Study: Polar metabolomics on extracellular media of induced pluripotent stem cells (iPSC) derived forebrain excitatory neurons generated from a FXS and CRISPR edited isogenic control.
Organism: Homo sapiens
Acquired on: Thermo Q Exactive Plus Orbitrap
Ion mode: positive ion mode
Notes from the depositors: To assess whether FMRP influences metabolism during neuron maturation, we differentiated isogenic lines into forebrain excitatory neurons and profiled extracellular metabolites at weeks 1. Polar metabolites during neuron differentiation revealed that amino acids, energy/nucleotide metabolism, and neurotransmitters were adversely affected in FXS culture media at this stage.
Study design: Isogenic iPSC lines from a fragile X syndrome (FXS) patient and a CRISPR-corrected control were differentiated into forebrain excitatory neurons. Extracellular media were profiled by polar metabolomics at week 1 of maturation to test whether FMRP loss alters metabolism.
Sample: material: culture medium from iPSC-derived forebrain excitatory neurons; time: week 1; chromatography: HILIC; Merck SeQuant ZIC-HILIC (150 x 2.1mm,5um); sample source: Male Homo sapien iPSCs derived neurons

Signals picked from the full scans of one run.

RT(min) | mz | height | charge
0.05 | 158.118 | 3.1e5 | -
0.07 | 136.087 | 4.0e5 | -
0.07 | 137.107 | 1.0e5 | -
0.12 | 107.061 | 3.9e5 | -
0.17 | 156.113 | 4.5e4 | -
0.17 | 149.107 | 3.4e4 | -
0.17 | 335.196 | 3.0e4 | -
0.17 | 149.060 | 2.9e4 | -
0.20 | 240.170 | 3.6e4 | -
0.20 | 87.100 | 2.8e4 | -
0.22 | 208.023 | 1.2e5 | -
0.22 | 135.092 | 1.0e5 | -
0.22 | 149.096 | 3.0e4 | -
0.24 | 211.108 | 3.1e4 | -
0.27 | 161.128 | 3.9e4 | -
0.27 | 211.144 | 3.5e4 | -
0.27 | 197.103 | 3.2e4 | -
0.27 | 217.154 | 2.5e4 | -
0.29 | 140.093 | 2.6e4 | -
0.32 | 164.082 | 1.1e5 | -
0.32 | 84.056 | 1.1e5 | -
0.32 | 296.116 | 4.0e4 | -
0.32 | 206.067 | 3.8e4 | -
0.34 | 212.084 | 4.1e4 | -
0.34 | 228.196 | 3.2e4 | -
0.34 | 178.035 | 3.0e4 | -
0.37 | 109.076 | 3.3e5 | -
0.37 | 173.071 | 4.1e4 | -
0.37 | 181.134 | 3.2e4 | -
0.37 | 160.076 | 3.2e4 | -
0.39 | 178.086 | 4.7e4 | -
0.39 | 153.114 | 4.4e4 | -
0.39 | 200.093 | 4.1e4 | -
0.39 | 165.066 | 3.9e4 | -
0.39 | 232.169 | 3.9e4 | -
0.39 | 164.071 | 3.4e4 | -
0.39 | 126.111 | 3.4e4 | -
0.39 | 238.180 | 2.8e4 | -
0.39 | 107.049 | 2.8e4 | -
0.41 | 121.076 | 1.2e5 | -
0.41 | 108.064 | 5.6e4 | -
0.41 | 174.055 | 3.5e4 | -
0.41 | 219.124 | 3.4e4 | -
0.41 | 296.051 | 3.4e4 | -
0.44 | 223.075 | 3.9e4 | -
0.44 | 183.124 | 3.5e4 | -
0.44 | 221.074 | 2.9e4 | -
0.46 | 212.106 | 4.3e4 | -
0.46 | 186.087 | 3.8e4 | -
0.46 | 73.085 | 3.6e4 | -
0.46 | 166.053 | 3.2e4 | -
0.46 | 159.121 | 3.0e4 | -
0.49 | 128.082 | 2.8e5 | -
0.49 | 189.123 | 3.5e4 | -
0.49 | 192.124 | 2.9e4 | -
0.51 | 102.055 | 4.0e4 | -
0.51 | 173.092 | 3.1e4 | -
0.51 | 335.158 | 2.9e4 | -
0.53 | 178.061 | 3.6e4 | -
0.56 | 130.164 | 4.2e4 | -
0.56 | 208.119 | 3.8e4 | -
0.56 | 175.087 | 3.6e4 | -
0.58 | 237.164 | 3.5e4 | -
0.58 | 159.100 | 3.4e4 | -
0.58 | 191.085 | 3.2e4 | -
0.61 | 106.087 | 2.7e5 | -
0.61 | 114.128 | 2.4e5 | -
0.61 | 153.102 | 1.1e5 | -
0.61 | 133.097 | 4.2e4 | -
0.61 | 120.066 | 3.9e4 | -
0.61 | 119.061 | 3.9e4 | -
0.61 | 106.065 | 3.8e4 | -
0.61 | 180.088 | 3.5e4 | -
0.61 | 187.144 | 3.4e4 | -
0.61 | 141.085 | 3.4e4 | -
0.61 | 149.074 | 3.3e4 | -
0.61 | 113.035 | 3.0e4 | -
0.61 | 136.051 | 3.0e4 | -
0.63 | 131.060 | 8.2e4 | -
0.63 | 160.087 | 5.0e4 | -
0.63 | 156.113 | 4.3e4 | -
0.63 | 182.129 | 3.7e4 | -
0.63 | 156.138 | 3.3e4 | -
0.63 | 168.102 | 3.2e4 | -
0.63 | 177.102 | 2.9e4 | -
0.63 | 188.107 | 2.8e4 | -
0.66 | 105.074 | 2.9e4 | -
0.68 | 164.071 | 4.2e4 | -
0.68 | 134.118 | 3.3e4 | -
0.70 | 198.197 | 2.6e4 | -
0.70 | 128.144 | 2.5e4 | -
0.73 | 163.133 | 4.1e4 | -
0.73 | 212.084 | 3.7e4 | -
0.73 | 157.989 | 3.2e4 | -
0.73 | 221.103 | 2.7e4 | -
0.73 | 182.118 | 2.7e4 | -
0.75 | 225.123 | 3.8e4 | -
0.80 | 84.064 | 3.5e4 | -
0.80 | 203.184 | 2.5e4 | -
0.83 | 188.130 | 3.4e4 | -
0.85 | 208.170 | 3.3e4 | -
0.87 | 118.082 | 9.3e4 | -
0.87 | 73.085 | 3.9e4 | -
0.87 | 177.033 | 3.6e4 | -
0.87 | 211.108 | 3.4e4 | -
0.87 | 174.149 | 3.4e4 | -
0.87 | 191.081 | 3.2e4 | -
0.90 | 208.023 | 8.1e4 | -
0.90 | 250.093 | 3.4e4 | -
0.92 | 130.154 | 7.8e4 | -
0.92 | 130.163 | 5.5e4 | -
0.92 | 137.059 | 4.0e4 | -
0.92 | 132.166 | 4.0e4 | -
0.92 | 240.170 | 3.7e4 | -
0.92 | 208.119 | 3.1e4 | -
0.92 | 200.128 | 3.0e4 | -
0.92 | 110.080 | 2.7e4 | -
0.95 | 143.118 | 1.1e5 | -
0.95 | 297.221 | 6.1e4 | -
0.95 | 112.040 | 4.4e4 | -
0.95 | 223.075 | 3.8e4 | -
0.95 | 210.124 | 3.8e4 | -
0.95 | 136.051 | 3.6e4 | -
0.95 | 321.115 | 3.3e4 | -
0.95 | 109.040 | 3.3e4 | -
0.95 | 130.166 | 3.3e4 | -
0.95 | 178.115 | 2.8e4 | -
0.97 | 133.101 | 4.1e4 | -
0.97 | 180.088 | 3.3e4 | -
0.97 | 335.196 | 2.8e4 | -
1.00 | 130.155 | 5.7e4 | -
1.00 | 122.081 | 4.3e4 | -
1.02 | 181.133 | 3.9e4 | -
1.02 | 192.124 | 3.4e4 | -
1.04 | 156.138 | 3.4e4 | -
1.07 | 154.061 | 5.0e4 | -
1.07 | 159.100 | 4.1e4 | -
1.07 | 171.138 | 4.0e4 | -
1.09 | 149.096 | 3.9e4 | -
1.09 | 174.055 | 3.9e4 | -
1.09 | 182.129 | 3.2e4 | -
1.09 | 206.093 | 3.0e4 | -
1.09 | 272.185 | 2.8e4 | -
1.09 | 223.075 | 2.8e4 | -
1.12 | 198.149 | 3.4e5 | 1
1.12 | 134.071 | 2.3e5 | -
1.12 | 150.066 | 9.6e4 | -
1.12 | 130.164 | 8.2e4 | -
1.12 | 204.030 | 6.9e4 | -
1.12 | 212.106 | 4.9e4 | -
1.12 | 234.918 | 4.4e4 | -
1.12 | 147.092 | 3.3e4 | -
1.12 | 166.053 | 3.1e4 | -
1.12 | 113.035 | 3.0e4 | -
1.14 | 150.103 | 1.6e5 | -
1.14 | 139.087 | 1.5e5 | -
1.14 | 145.097 | 1.2e5 | -
1.14 | 178.131 | 4.4e4 | -
1.14 | 171.076 | 3.6e4 | -
1.14 | 197.092 | 3.2e4 | -
1.14 | 152.093 | 3.2e4 | -
1.14 | 128.144 | 2.7e4 | -
1.17 | 141.102 | 1.6e5 | -
1.17 | 388.342 | 5.1e4 | -
1.17 | 157.170 | 4.7e4 | -
1.17 | 179.081 | 3.5e4 | -
1.17 | 160.087 | 3.5e4 | -
1.17 | 126.074 | 3.2e4 | -
1.17 | 238.180 | 3.2e4 | -
1.17 | 335.158 | 3.2e4 | -
1.19 | 144.138 | 4.2e4 | -
1.19 | 192.113 | 3.7e4 | -
1.19 | 212.085 | 3.6e4 | -
1.19 | 222.149 | 3.5e4 | -
1.19 | 169.142 | 3.1e4 | -
1.19 | 149.060 | 2.5e4 | -
1.21 | 254.175 | 3.1e4 | -
1.21 | 663.453 | 2.8e4 | -
1.26 | 200.128 | 3.5e4 | -
1.26 | 114.075 | 3.5e4 | -
1.29 | 163.133 | 4.1e4 | -
1.29 | 123.081 | 3.6e4 | -
1.31 | 178.115 | 3.9e4 | -
1.34 | 154.053 | 3.2e5 | -
1.34 | 185.092 | 5.6e4 | -
1.34 | 227.103 | 4.4e4 | -
1.34 | 116.090 | 4.1e4 | -
1.34 | 170.118 | 3.6e4 | -
1.34 | 193.002 | 3.0e4 | -
1.36 | 85.077 | 3.2e5 | -
1.36 | 148.087 | 2.2e5 | -
1.36 | 154.098 | 2.1e5 | -
1.36 | 99.092 | 2.1e5 | -
1.36 | 87.056 | 1.5e5 | -
1.36 | 130.098 | 8.9e4 | -
1.36 | 209.201 | 4.9e4 | -
1.36 | 186.112 | 4.9e4 | -
1.36 | 197.103 | 4.0e4 | -
1.36 | 206.093 | 4.0e4 | -
1.36 | 114.103 | 3.7e4 | -
1.36 | 206.117 | 3.6e4 | -
1.36 | 227.117 | 3.4e4 | -
1.36 | 156.113 | 3.4e4 | -
1.36 | 164.071 | 3.3e4 | -
1.36 | 189.123 | 3.1e4 | -
1.36 | 175.123 | 3.1e4 | -
1.36 | 147.092 | 3.0e4 | -
1.38 | 146.092 | 3.9e4 | -
1.38 | 168.102 | 3.6e4 | -
1.38 | 159.100 | 3.4e4 | -
1.38 | 87.100 | 3.2e4 | -
1.38 | 190.134 | 2.5e4 | -
1.41 | 168.076 | 9.4e4 | -
1.41 | 208.144 | 4.4e4 | -
1.41 | 152.107 | 3.8e4 | -
1.43 | 122.071 | 3.4e5 | -
1.43 | 167.093 | 1.3e5 | -
1.43 | 118.083 | 9.1e4 | -
1.43 | 194.104 | 4.3e4 | -
1.43 | 337.296 | 4.2e4 | -
1.43 | 158.986 | 3.6e4 | -
1.43 | 146.071 | 3.6e4 | -
1.43 | 141.085 | 3.5e4 | -
1.43 | 203.184 | 3.1e4 | -
1.46 | 132.089 | 4.9e4 | -
1.46 | 234.149 | 3.6e4 | -
1.46 | 368.425 | 3.4e4 | -
1.46 | 277.095 | 3.1e4 | -
1.46 | 107.049 | 3.1e4 | -
1.46 | 116.062 | 2.9e4 | -
1.48 | 109.040 | 2.9e4 | -
1.51 | 296.051 | 4.4e4 | -
1.51 | 252.048 | 4.2e4 | -
1.51 | 175.087 | 3.1e4 | -
1.53 | 100.051 | 9.1e4 | -
1.53 | 137.090 | 3.6e4 | -
1.53 | 219.124 | 3.1e4 | -
1.53 | 158.093 | 2.9e4 | -
1.55 | 140.082 | 4.1e5 | -
1.55 | 101.071 | 2.9e5 | -
1.55 | 126.066 | 2.7e5 | -
1.55 | 138.066 | 2.1e5 | -
1.55 | 151.087 | 1.1e5 | -
1.55 | 88.051 | 4.0e4 | -
1.55 | 214.108 | 3.8e4 | -
1.58 | 122.060 | 4.9e4 | -
1.58 | 84.064 | 3.7e4 | -
1.58 | 164.118 | 3.2e4 | -
1.58 | 152.093 | 3.1e4 | -
1.58 | 165.066 | 3.1e4 | -
1.58 | 157.061 | 3.0e4 | -
1.58 | 119.061 | 2.8e4 | -
1.60 | 131.126 | 5.9e4 | -
1.60 | 186.087 | 4.3e4 | -
1.60 | 101.060 | 4.2e4 | -
1.60 | 177.139 | 4.1e4 | -
1.60 | 223.119 | 3.9e4 | -
1.60 | 254.175 | 3.7e4 | -
1.60 | 194.137 | 3.6e4 | -
1.60 | 187.144 | 2.9e4 | -
1.63 | 118.082 | 8.8e4 | -
1.63 | 213.127 | 4.9e4 | -
1.63 | 140.107 | 3.7e4 | -
1.63 | 134.118 | 3.4e4 | -
1.65 | 178.115 | 4.5e4 | -
1.65 | 144.113 | 4.4e4 | -
1.65 | 180.088 | 3.4e4 | -
1.65 | 272.185 | 2.7e4 | -
1.65 | 89.060 | 2.5e4 | -
1.70 | 206.154 | 2.1e5 | -
1.70 | 125.082 | 2.0e5 | -
1.70 | 147.055 | 8.2e4 | -
1.70 | 178.072 | 4.7e4 | -
1.70 | 200.093 | 4.2e4 | -
1.70 | 164.107 | 4.1e4 | -
1.70 | 152.118 | 4.1e4 | -
1.70 | 252.025 | 4.0e4 | -
1.70 | 135.055 | 3.6e4 | -
1.70 | 149.074 | 3.3e4 | -
1.72 | 160.076 | 4.0e4 | -
1.72 | 335.157 | 3.7e4 | -
1.72 | 215.158 | 3.2e4 | -
1.75 | 118.092 | 5.2e4 | -
1.75 | 141.139 | 3.6e4 | -
1.75 | 178.061 | 3.5e4 | -
1.77 | 222.112 | 6.4e4 | -
1.77 | 133.079 | 4.4e4 | -
1.77 | 179.118 | 4.4e4 | -
1.77 | 83.086 | 3.5e4 | -
1.77 | 169.068 | 3.4e4 | -
1.77 | 160.087 | 3.2e4 | -
1.77 | 153.139 | 3.1e4 | -
1.77 | 163.075 | 3.0e4 | -
1.80 | 152.082 | 2.0e5 | -
1.80 | 128.107 | 8.7e4 | -
1.80 | 222.149 | 3.6e4 | -
1.80 | 175.087 | 3.1e4 | -
1.80 | 240.170 | 3.0e4 | -
1.82 | 141.051 | 3.7e4 | -
1.82 | 134.118 | 3.0e4 | -
1.82 | 227.117 | 2.8e4 | -
1.84 | 118.083 | 7.7e4 | -
1.84 | 416.373 | 4.4e4 | -
1.84 | 179.120 | 3.0e4 | -
1.87 | 146.118 | 1.1e5 | -
1.87 | 199.217 | 1.0e5 | -
1.87 | 924.269 | 5.6e4 | -
1.87 | 195.124 | 5.3e4 | -
1.87 | 111.067 | 5.3e4 | -
1.87 | 210.124 | 3.7e4 | -
1.89 | 628.195 | 1.6e5 | 1
1.89 | 776.232 | 1.4e5 | 1
1.89 | 702.213 | 1.3e5 | -
1.89 | 850.250 | 1.0e5 | 1
1.89 | 355.070 | 5.8e4 | -
1.89 | 178.131 | 4.7e4 | -
1.89 | 194.129 | 4.3e4 | -
1.89 | 149.096 | 4.3e4 | -
1.89 | 158.986 | 3.8e4 | -
1.89 | 211.108 | 3.0e4 | -
1.92 | 554.176 | 1.2e5 | 1
1.92 | 445.120 | 7.8e4 | -
1.92 | 208.133 | 4.9e4 | -
1.92 | 705.211 | 3.0e4 | -
1.94 | 371.101 | 1.8e5 | 1
1.94 | 223.064 | 1.2e5 | -
1.94 | 485.289 | 1.2e5 | -
1.94 | 297.082 | 8.3e4 | -
1.94 | 463.130 | 7.2e4 | -
1.94 | 293.191 | 4.4e4 | -
1.97 | 502.317 | 1.2e5 | -
1.97 | 211.181 | 8.1e4 | -
1.97 | 452.249 | 5.1e4 | -
1.97 | 156.981 | 4.3e4 | -
1.97 | 147.080 | 3.0e4 | -
1.99 | 449.313 | 3.7e5 | 1
1.99 | 434.312 | 1.9e5 | -
1.99 | 414.215 | 1.5e5 | -
1.99 | 225.131 | 1.4e5 | -
1.99 | 178.036 | 4.2e4 | -
2.01 | 432.238 | 3.4e5 | -
2.01 | 105.070 | 2.5e5 | -
2.01 | 113.060 | 1.9e5 | -
2.01 | 398.241 | 1.8e5 | -
2.01 | 258.243 | 1.8e5 | -
2.01 | 155.154 | 1.7e5 | -
2.01 | 267.123 | 1.2e5 | -
2.01 | 182.190 | 1.0e5 | -
2.04 | 195.122 | 1.2e5 | -
2.04 | 115.076 | 1.1e5 | -
2.06 | 963.265 | 1.8e5 | -
2.09 | 71.049 | 3.7e5 | -
2.09 | 160.062 | 3.3e5 | -
2.09 | 469.811 | 2.7e5 | -
2.11 | 104.475 | 3.0e5 | -
2.11 | 97.026 | 2.3e5 | -
2.11 | 135.053 | 1.1e5 | -
2.11 | 213.016 | 1.0e5 | -
2.13 | 195.005 | 3.3e5 | -
2.13 | 137.046 | 2.8e5 | -
2.13 | 681.231 | 2.8e5 | -
2.13 | 470.466 | 2.0e5 | -
2.13 | 149.000 | 1.9e5 | -
2.13 | 104.586 | 1.2e5 | -
2.13 | 109.065 | 8.0e4 | -
2.16 | 470.471 | 3.4e5 | -
2.16 | 104.362 | 2.3e5 | -
2.16 | 117.785 | 1.8e5 | -
2.16 | 109.051 | 1.4e5 | -
2.18 | 283.058 | 1.7e5 | -
2.18 | 136.068 | 1.6e5 | -
2.20 | 71.049 | 3.1e5 | -
2.20 | 223.154 | 1.6e5 | -
2.20 | 255.159 | 1.3e5 | -
2.20 | 206.073 | 8.8e4 | -
2.23 | 456.128 | 2.2e5 | -
2.23 | 470.257 | 1.4e5 | -
2.23 | 137.096 | 1.4e5 | -
2.23 | 109.101 | 1.3e5 | -
2.23 | 101.060 | 8.1e4 | -
2.25 | 149.023 | 3.6e5 | -
2.25 | 258.243 | 1.9e5 | -
2.25 | 121.101 | 1.7e5 | -
2.25 | 336.201 | 1.4e5 | -
2.25 | 111.081 | 1.3e5 | -
2.25 | 115.076 | 1.2e5 | -
2.25 | 95.086 | 1.2e5 | -
2.25 | 183.102 | 1.1e5 | -
2.25 | 238.199 | 1.1e5 | -
2.25 | 139.075 | 1.0e5 | -
2.25 | 230.175 | 9.6e4 | -
2.25 | 179.107 | 8.2e4 | -
2.25 | 141.091 | 8.1e4 | -
2.25 | 227.128 | 7.8e4 | -
2.25 | 150.091 | 7.3e4 | -
2.25 | 99.081 | 6.2e4 | -
2.25 | 272.185 | 5.5e4 | -
2.27 | 288.253 | 2.2e5 | -
2.27 | 97.065 | 2.1e5 | -
2.27 | 514.107 | 1.4e5 | -
